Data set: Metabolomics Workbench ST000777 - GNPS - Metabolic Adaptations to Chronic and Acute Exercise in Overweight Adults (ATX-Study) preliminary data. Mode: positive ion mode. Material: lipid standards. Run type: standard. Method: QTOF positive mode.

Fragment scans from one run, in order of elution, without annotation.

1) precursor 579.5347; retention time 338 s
Mass                 RelativeIntensity
579.536              1.00
519.266              0.04
414.993              0.03
102.130              0.01

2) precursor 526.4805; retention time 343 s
Mass                 RelativeIntensity
526.481              1.00
83.086               0.17
100.113              0.11
100.120              0.06
88.113               0.02

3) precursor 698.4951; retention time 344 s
Mass                 RelativeIntensity
698.503              1.00
681.469              0.32
413.334              0.21
547.384              0.08
653.425              0.07
653.464              0.06
105.072              0.04
547.411              0.03
681.423              0.03
625.365              0.03
221.088              0.02

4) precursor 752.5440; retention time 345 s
Mass                 RelativeIntensity
752.546              1.00
671.226              0.15
717.331              0.11
653.426              0.09
362.250              0.08
361.232              0.07
442.990              0.05
699.284              0.04
100.112              0.02
653.452              0.02
362.227              0.02
692.277              0.01
105.072              0.01
55.058               0.01

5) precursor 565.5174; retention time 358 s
Mass                 RelativeIntensity
565.521              1.00
547.456              0.06
548.427              0.05
505.239              0.05
482.262              0.05
519.481              0.04
509.411              0.04
548.354              0.02
505.188              0.02
238.116              0.01
395.219              0.01
177.115              0.01
262.968              0.01
209.124              0.01
112.052              0.01
57.071               0.01
88.112               0.01
71.092               0.01

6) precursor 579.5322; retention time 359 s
Mass                 RelativeIntensity
579.529              1.00
512.212              0.11
59.063               0.05
519.288              0.04
211.096              0.02

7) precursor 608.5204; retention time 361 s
Mass                 RelativeIntensity
608.521              1.00
88.113               0.28
591.364              0.11
559.432              0.08
217.104              0.06
520.485              0.03
548.188              0.03
218.109              0.02
218.134              0.02
217.120              0.02
548.220              0.02
219.096              0.02
559.412              0.01
88.077               0.01
548.476              0.01
521.284              0.01
133.085              0.01

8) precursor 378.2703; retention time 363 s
Mass                 RelativeIntensity
256.965              1.00
257.971              0.96
378.275              0.74
279.094              0.69
100.117              0.14
98.978               0.14
257.918              0.13
196.919              0.08
318.001              0.07
284.978              0.07
213.967              0.06
369.263              0.05
201.045              0.05
257.996              0.04
255.888              0.04
88.110               0.03

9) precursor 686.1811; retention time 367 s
Mass                 RelativeIntensity
686.181              1.00
355.068              0.58
371.099              0.37
281.049              0.23
223.062              0.16
267.000              0.11
297.078              0.10
429.087              0.10
341.001              0.05
207.036              0.04
429.067              0.02
373.077              0.02

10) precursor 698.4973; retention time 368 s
Mass                 RelativeIntensity
681.466              1.00
698.498              0.74
119.087              0.30
681.491              0.26
413.319              0.10

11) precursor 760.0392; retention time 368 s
Mass                 RelativeIntensity
760.039              1.00
579.536              0.65
579.519              0.17
184.077              0.07
572.403              0.06
516.508              0.06

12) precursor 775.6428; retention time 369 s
Mass                 RelativeIntensity
717.589              1.00
184.073              0.21
775.644              0.18
